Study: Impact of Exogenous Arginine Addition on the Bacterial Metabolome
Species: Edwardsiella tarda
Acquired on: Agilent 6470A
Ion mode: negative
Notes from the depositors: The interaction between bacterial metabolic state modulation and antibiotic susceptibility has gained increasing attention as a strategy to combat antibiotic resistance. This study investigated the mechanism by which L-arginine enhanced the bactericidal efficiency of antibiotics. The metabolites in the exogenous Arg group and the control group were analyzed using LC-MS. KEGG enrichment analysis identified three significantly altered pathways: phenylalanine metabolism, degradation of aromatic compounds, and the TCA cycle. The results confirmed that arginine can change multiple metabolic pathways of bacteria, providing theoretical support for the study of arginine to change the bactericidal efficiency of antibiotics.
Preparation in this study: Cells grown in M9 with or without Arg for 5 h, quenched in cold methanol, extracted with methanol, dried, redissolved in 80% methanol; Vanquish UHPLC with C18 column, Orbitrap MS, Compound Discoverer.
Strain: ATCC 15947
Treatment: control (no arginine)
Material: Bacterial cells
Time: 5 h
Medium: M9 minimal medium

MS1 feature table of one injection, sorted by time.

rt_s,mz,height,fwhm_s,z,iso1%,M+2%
366,251.0106,1.7e6,32,-,-,-
366,207.9667,1.5e6,93,-,-,-
366,343.0391,8.6e5,2,-,-,-
366,291.0254,8.1e5,20,-,-,-
367,387.0256,5.5e6,26,-,-,-
367,185.1173,4.6e6,4,-,-,-
367,324.9913,3.9e6,44,-,-,-
367,445.0307,2.2e6,40,-,-,-
367,429.0358,2.2e6,29,-,-,-
367,345.0158,2.2e6,50,-,-,-
367,401.0411,2.1e6,27,-,-,-
367,265.1077,1.2e6,3,-,-,-
367,293.0225,1.2e6,50,-,-,-
367,510.9845,8.8e5,7,-,-,-
367,113.0066,8.1e5,8,-,-,-
367,245.0200,7.5e5,13,-,-,-
367,559.0421,7.1e5,4,-,-,-
368,299.0259,4.8e6,8,-,-,-
368,371.0138,4.2e6,38,-,-,-
368,399.0077,3.5e6,60,-,-,-
368,269.0015,3.5e6,32,-,-,-
368,417.0358,1.5e6,35,-,-,-
368,411.0262,1.5e6,51,-,-,-
368,300.0255,1.1e6,5,-,-,-
368,367.0385,1.1e6,33,-,-,-
368,260.9158,1.0e6,41,-,-,-
368,359.0321,9.5e5,28,-,-,-
368,225.0070,9.2e5,5,-,-,-
368,415.9535,8.9e5,4,-,-,-
368,401.0042,5.1e6,42,1,14,-
368,262.9938,4.3e6,31,-,-,-
368,248.9949,4.1e6,24,-,-,-
368,240.9898,3.6e6,38,-,-,-
368,303.0065,3.4e6,39,-,-,-
368,335.0130,3.2e6,40,-,-,-
368,238.9939,2.8e6,33,-,-,-
368,263.0112,2.0e6,34,-,-,-
368,519.0082,9.6e5,17,-,-,-
368,371.0324,8.9e5,11,-,-,-
368,521.0250,8.7e5,8,-,-,-
368,338.8737,8.6e5,14,-,-,-
368,226.9653,8.1e5,6,-,-,-
369,294.9817,4.6e6,7,-,-,-
369,296.1474,3.8e6,4,-,-,-
369,367.0192,2.5e6,41,-,-,-
369,250.1419,1.8e6,4,-,-,-
369,309.0156,1.7e6,33,-,-,-
369,338.0123,1.7e6,4,-,-,-
369,306.9819,1.5e6,38,-,-,-
369,292.0071,1.3e6,4,-,-,-
369,284.9806,1.3e6,14,-,-,-
369,324.0327,1.3e6,2,-,-,-
369,359.9961,6.9e5,4,-,-,-
369,214.1441,3.4e6,4,-,-,-
369,159.1015,1.5e6,4,-,-,-
369,247.0535,9.7e5,3,-,-,-
370,339.1805,1.9e6,3,-,-,-
370,187.1329,1.2e6,2,-,-,-
371,203.0317,2.6e6,5,-,-,-
371,171.1016,1.3e6,7,-,-,-
371,509.0427,1.0e6,30,-,-,-
371,419.0319,3.9e6,29,-,-,-
371,135.0438,3.4e6,6,-,-,-
371,216.1022,2.5e6,4,-,-,-
371,255.0054,2.3e6,41,-,-,-
371,290.9871,2.2e6,41,-,-,-
371,409.0294,1.5e6,38,-,-,-
371,383.0500,9.8e5,18,-,-,-
371,391.0389,7.2e5,9,-,-,-
372,329.0030,3.6e6,31,-,-,-
372,418.9950,3.5e6,47,-,-,-
372,385.0100,3.4e6,38,-,-,-
372,365.0038,3.0e6,45,-,-,-
372,298.9942,2.8e6,59,-,-,-
372,246.9806,2.5e6,11,-,-,-
372,293.0033,2.1e6,48,-,-,-
372,354.9826,2.1e6,48,-,-,-
372,433.0467,1.7e6,27,-,-,-
372,270.1708,1.7e6,3,-,-,-
372,197.0194,1.3e6,2,-,-,-
372,275.0127,1.3e6,49,-,-,-
372,460.1056,1.2e6,4,-,-,-
372,325.0283,9.7e5,44,-,-,-
372,396.8903,7.6e5,7,-,-,-
372,223.0969,4.9e6,4,-,-,-
372,513.0177,1.9e6,49,-,-,-
372,527.0340,1.5e6,38,-,-,-
372,411.0453,9.4e5,24,-,-,-
373,199.0967,2.2e6,4,-,-,-
373,414.9834,1.0e6,21,-,-,-
373,252.9029,7.8e5,18,-,-,-
374,320.9971,4.4e6,32,-,-,-
374,389.0044,4.3e6,41,-,-,-
374,415.0202,3.7e6,38,-,-,-
374,403.0200,3.1e6,38,-,-,-
374,209.0940,3.1e6,4,-,-,-
374,363.0068,3.0e6,52,-,-,-
374,287.0118,2.7e6,35,-,-,-
374,481.0114,2.6e6,44,-,-,-
374,184.9149,2.4e6,98,-,-,-
374,343.0188,2.2e6,44,-,-,-
374,270.9809,1.8e6,35,-,-,-
374,461.0427,1.6e6,33,-,-,-
374,349.0285,1.5e6,36,-,-,-
374,407.0327,1.1e6,50,-,-,-
374,310.9768,1.0e6,4,-,-,-
374,463.0213,2.7e6,43,-,-,-
374,395.0132,2.6e6,50,-,-,-
374,393.0169,2.3e6,56,-,-,-
374,459.0266,1.8e6,47,-,-,-
374,434.9890,1.7e6,56,-,-,-
374,273.1704,1.6e6,3,-,-,-
374,361.0285,1.4e6,39,-,-,-
374,476.9984,1.4e6,67,-,-,-
374,449.0425,1.3e6,32,-,-,-
374,496.9368,1.1e6,3,-,-,-
374,168.9879,9.4e5,3,-,-,-
374,394.9758,8.0e5,3,-,-,-
374,112.9622,7.9e5,23,-,-,-
374,289.0271,7.8e5,10,-,-,-
374,320.8903,7.2e5,4,-,-,-
375,437.0225,5.4e6,31,-,-,-
375,361.0098,3.4e6,37,-,-,-
375,278.9870,3.2e6,17,-,-,-
375,295.0000,3.1e6,36,-,-,-
375,408.9913,2.9e6,44,-,-,-
375,435.0263,2.5e6,35,-,-,-
375,377.0227,1.9e6,42,-,-,-
375,328.9032,9.7e5,97,-,-,-
375,393.0350,8.9e5,14,-,-,-
375,391.0382,8.3e5,4,-,-,-
375,588.8971,7.0e5,4,-,-,-
375,281.0017,3.8e6,24,-,-,-
375,350.0120,2.0e6,4,-,-,-
375,336.0329,1.4e6,3,-,-,-
376,315.0068,2.8e6,50,-,-,-
376,266.9875,2.6e6,54,-,-,-
376,292.9851,2.5e6,46,-,-,-
376,327.0062,2.4e6,40,-,-,-
376,229.0085,2.4e6,39,-,-,-
376,252.0728,1.5e6,5,-,-,-
376,304.0065,1.2e6,3,-,-,-
376,279.0656,1.1e6,3,-,-,-
376,301.0284,8.4e5,8,-,-,-
377,268.9837,4.4e6,7,-,-,-
377,312.9727,3.1e6,5,-,-,-
377,344.9970,3.0e6,39,-,-,-
377,316.9857,2.7e6,23,-,-,-
377,310.9942,2.2e6,48,-,-,-
377,421.9415,1.2e6,4,-,-,-
377,350.9882,2.3e6,56,-,-,-
377,467.0328,1.7e6,42,-,-,-
377,381.0348,1.2e6,39,-,-,-
377,408.1398,1.2e6,3,-,-,-
377,445.0480,7.8e5,5,-,-,-
378,237.1101,5.1e6,4,-,-,-
378,326.9880,4.8e6,29,-,-,-
378,413.0041,2.9e6,51,-,-,-
378,307.0177,1.8e6,29,-,-,-
378,322.9770,1.3e6,18,-,-,-
378,305.0975,1.2e6,2,-,-,-
378,319.0178,2.1e6,36,-,-,-
378,215.0318,2.0e6,4,-,-,-
378,258.9808,2.0e6,27,-,-,-
378,147.0439,1.8e6,3,-,-,-
379,221.0811,3.4e6,5,-,-,-
379,347.0131,2.3e6,47,-,-,-
379,399.0254,2.2e6,33,-,-,-
379,236.9786,1.6e6,11,-,-,-
379,473.0237,1.4e6,64,-,-,-
379,289.0689,1.1e6,2,-,-,-
380,453.0172,3.2e6,39,-,-,-
380,338.9877,3.1e6,37,-,-,-
380,429.0167,2.3e6,55,-,-,-
380,342.9820,2.2e6,26,-,-,-
380,479.0329,2.1e6,34,-,-,-
380,214.1440,1.8e6,5,-,-,-
380,369.0167,1.7e6,71,-,-,-
380,478.9950,1.3e6,59,-,-,-
380,433.0107,5.4e6,38,1,16,-
380,455.0134,5.2e6,36,-,-,-
380,310.0139,4.7e6,4,-,-,-
380,374.9885,4.4e6,24,-,-,-
380,305.0024,4.1e6,37,-,-,-
380,469.0287,4.1e6,30,-,-,-
380,465.0169,4.0e6,35,-,-,-
380,353.0036,3.7e6,41,-,-,-
380,379.0004,3.7e6,42,-,-,-
380,440.9975,3.5e6,45,-,-,-
380,346.9937,3.5e6,32,-,-,-
380,483.0076,3.4e6,41,-,-,-
380,447.0267,3.3e6,34,-,-,-
380,280.9845,3.3e6,29,-,-,-
380,332.9976,3.2e6,47,-,-,-
380,406.9947,3.2e6,41,-,-,-
380,417.0163,3.2e6,36,-,-,-
380,416.9985,3.1e6,55,-,-,-
380,397.0100,2.9e6,44,-,-,-
380,386.9888,2.8e6,42,-,-,-
380,382.9945,2.8e6,39,-,-,-
